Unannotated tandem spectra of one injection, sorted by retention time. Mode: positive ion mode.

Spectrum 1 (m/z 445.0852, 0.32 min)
mz,intensity
91.057,45
98.975,159
116.986,46
144.981,128
158.997,987
162.991,89
170.996,583
174.992,64
177.007,332
189.007,485
193.002,53
201.007,82
205.002,87
207.017,82
219.018,999
220.021,76
231.018,170
232.997,95
237.028,181
249.028,343
261.029,52
265.023,606
266.029,53
279.038,999
280.042,78
283.033,62
291.039,67
309.049,197

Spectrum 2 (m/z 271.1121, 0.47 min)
mz,intensity
56.965,111
129.023,74
147.033,66
155.001,135
173.012,999
174.016,68
191.023,588
271.115,270

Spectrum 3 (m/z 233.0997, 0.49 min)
mz,intensity
55.935,60
90.948,49
99.044,55
171.982,116
173.012,89
173.081,57
191.023,42
215.089,999
216.093,104
233.100,979

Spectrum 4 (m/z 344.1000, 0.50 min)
mz,intensity
105.034,740
106.037,67
138.053,259
143.987,55
161.018,62
163.076,999
164.079,156
173.012,171
182.042,114
191.022,89
193.050,62
201.043,46
245.034,54
344.097,105

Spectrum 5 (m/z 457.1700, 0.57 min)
mz,intensity
140.068,710
239.089,33
241.105,138
295.117,32
346.348,28
457.172,999

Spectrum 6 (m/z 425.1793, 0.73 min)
mz,intensity
50.986,21
140.068,132
177.176,26
239.089,32
425.178,999

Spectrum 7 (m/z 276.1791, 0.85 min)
mz,intensity
74.097,41
99.044,113
137.023,45
203.022,50
205.086,48
209.078,53
223.097,61
229.002,166
235.169,203
252.983,42
259.115,999

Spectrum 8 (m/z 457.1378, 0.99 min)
mz,intensity
140.068,150
199.064,499
217.075,644
227.059,211
235.086,84
245.070,999
246.073,95
257.033,106
263.080,110
297.039,147
363.113,142
381.122,427

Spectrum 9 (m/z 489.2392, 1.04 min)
mz,intensity
140.068,53
187.028,320
199.064,72
205.038,209
217.075,90
311.116,354
312.119,75
329.127,999
330.130,131

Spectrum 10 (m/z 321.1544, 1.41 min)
mz,intensity
222.045,47
223.134,54
241.143,43
303.141,999
304.144,126
321.154,631

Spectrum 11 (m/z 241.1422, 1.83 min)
mz,intensity
71.049,177
83.049,98
93.070,116
95.049,245
95.085,99
97.065,224
99.044,579
99.080,135
107.086,108
109.065,198
111.080,326
123.080,237
125.060,139
126.055,142
127.075,149
135.080,157
137.096,108
141.091,102
163.075,125
163.112,139
165.091,168
177.091,167
181.086,253
181.122,114
195.102,135
205.122,199
223.133,390
241.142,999

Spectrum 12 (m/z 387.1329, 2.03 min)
mz,intensity
87.044,208
213.043,288
231.054,999
232.057,79
249.064,275
387.132,297

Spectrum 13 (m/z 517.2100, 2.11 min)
mz,intensity
87.044,43
127.039,44
137.059,46
139.075,71
159.081,45
167.070,49
181.050,562
182.053,127
183.054,47
187.076,57
249.112,999
250.116,141
291.122,48

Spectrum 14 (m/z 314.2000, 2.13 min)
mz,intensity
95.049,41
95.086,46
99.044,51
105.033,156
107.049,58
109.065,44
125.060,76
133.065,89
141.091,44
149.060,999
151.039,288
209.117,144
211.076,59
245.047,56
279.138,49

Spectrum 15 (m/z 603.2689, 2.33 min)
mz,intensity
227.059,221
245.070,999
246.073,84
263.080,433
415.164,988
416.167,201

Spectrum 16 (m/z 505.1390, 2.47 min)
mz,intensity
163.028,51
179.002,130
197.012,445
215.023,107
249.043,64
267.054,770
268.057,83
285.064,143
295.048,999
296.052,131
311.079,44
313.059,99

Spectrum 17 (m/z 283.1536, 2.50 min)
mz,intensity
71.050,146
93.070,143
95.049,147
95.086,138
99.044,858
101.060,394
107.086,124
109.065,174
119.085,119
123.080,143
137.096,252
145.101,169
155.107,126
163.112,164
165.091,126
167.107,116
171.117,124
187.112,158
191.107,199
205.122,537
223.133,807
224.136,150
231.138,271
247.133,556
249.148,170
265.143,999
266.146,177
283.152,592

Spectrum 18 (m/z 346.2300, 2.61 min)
mz,intensity
59.050,563
71.049,410
81.070,723
93.070,610
95.086,812
97.065,363
99.044,999
99.081,450
107.086,693
109.065,423
109.101,536
119.086,393
121.101,386
123.081,604
125.096,939
127.075,373
133.101,560
135.081,362
137.096,379
151.112,444
153.091,383
155.107,443
169.123,381
251.164,450
275.200,502
293.174,421
293.211,650
311.185,547

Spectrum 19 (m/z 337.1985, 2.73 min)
mz,intensity
81.070,51
85.065,61
93.070,51
95.049,54
95.086,80
97.065,47
99.044,72
107.086,87
109.065,103
111.081,51
119.086,52
121.065,45
123.081,81
125.060,54
125.096,107
133.101,42
135.080,58
143.107,80
149.096,50
151.075,50
153.091,50
161.096,55
163.111,45
165.091,46
183.101,42
319.152,42
319.189,71
337.198,999

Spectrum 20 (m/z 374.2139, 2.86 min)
mz,intensity
59.050,878
71.050,467
81.070,560
83.086,458
93.070,532
95.049,448
95.086,657
97.065,437
97.101,379
99.044,967
107.086,757
109.065,502
109.101,505
111.080,489
119.086,446
121.101,412
123.080,653
125.096,999
127.112,428
133.101,410
139.076,382
143.107,422
149.096,483
151.076,448
153.091,534
155.107,405
165.091,412
183.102,379

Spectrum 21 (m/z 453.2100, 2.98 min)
mz,intensity
67.055,40
81.070,76
83.085,35
93.070,45
95.049,44
95.086,80
97.065,33
99.044,71
107.086,43
109.065,43
109.101,56
121.101,38
123.042,78
123.081,60
125.096,63
149.096,40
153.090,37
155.106,34
165.090,51
209.079,82
211.094,63
235.094,54
236.098,46
251.128,44
252.127,37
309.164,33
310.170,55
453.206,999

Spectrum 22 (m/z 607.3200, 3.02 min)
mz,intensity
229.075,215
247.086,61
269.106,50
333.173,86
351.184,117
369.195,999
370.199,168
387.206,175

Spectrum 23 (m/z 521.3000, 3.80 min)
mz,intensity
59.050,654
67.055,615
69.070,584
71.086,487
81.070,752
83.049,563
83.086,452
89.060,818
93.070,740
95.086,965
97.101,648
99.044,456
99.080,516
105.070,482
107.085,744
109.065,467
109.101,939
111.080,503
119.086,422
121.101,682
125.096,999
135.117,450
143.107,497
145.101,435
149.060,517
149.096,505
163.075,547
333.204,484

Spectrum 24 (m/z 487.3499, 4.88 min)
mz,intensity
89.058,57
95.084,68
109.099,44
121.062,48
133.083,43
137.130,68
165.088,53
285.184,54
315.180,65
381.316,47
423.326,231
424.329,76
441.337,45
469.331,999
470.334,372

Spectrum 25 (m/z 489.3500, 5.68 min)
mz,intensity
233.115,999
234.118,113
249.068,44
305.129,164
361.193,552
417.255,314
473.318,192
489.356,245

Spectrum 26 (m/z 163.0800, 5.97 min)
mz,intensity
82.065,115
105.034,999
110.005,130
114.980,40
119.010,92
121.016,379
122.072,165
123.012,476
132.990,109
136.087,48
139.027,354

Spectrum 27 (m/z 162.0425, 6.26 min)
mz,intensity
105.034,999
110.005,208
114.980,103
118.015,56
119.010,174
119.060,54
121.016,593
122.071,150
122.084,44
132.991,111
134.071,46
139.027,537
157.986,90
162.043,621

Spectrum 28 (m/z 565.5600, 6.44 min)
mz,intensity
59.050,166
281.294,189
282.278,999
283.282,74
299.305,74
309.327,266
310.309,835
311.312,177
327.336,210

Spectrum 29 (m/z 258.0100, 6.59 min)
mz,intensity
80.948,41
87.977,999
90.977,65
104.008,738
105.004,111
120.987,43
147.014,183
148.010,51
190.020,221

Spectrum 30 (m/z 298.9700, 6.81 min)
mz,intensity
87.044,41
87.977,177
89.060,89
90.977,376
104.008,107
133.086,43
135.003,42
162.998,999
184.889,207
190.020,89
230.986,49
283.176,44

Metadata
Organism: Homo sapiens
Mass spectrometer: Q Exactive
Run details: time: day 6; extract: ethanol-water (9:1); method: C18 reverse phase, positive ESI, Q Exactive; material: arm skin swab
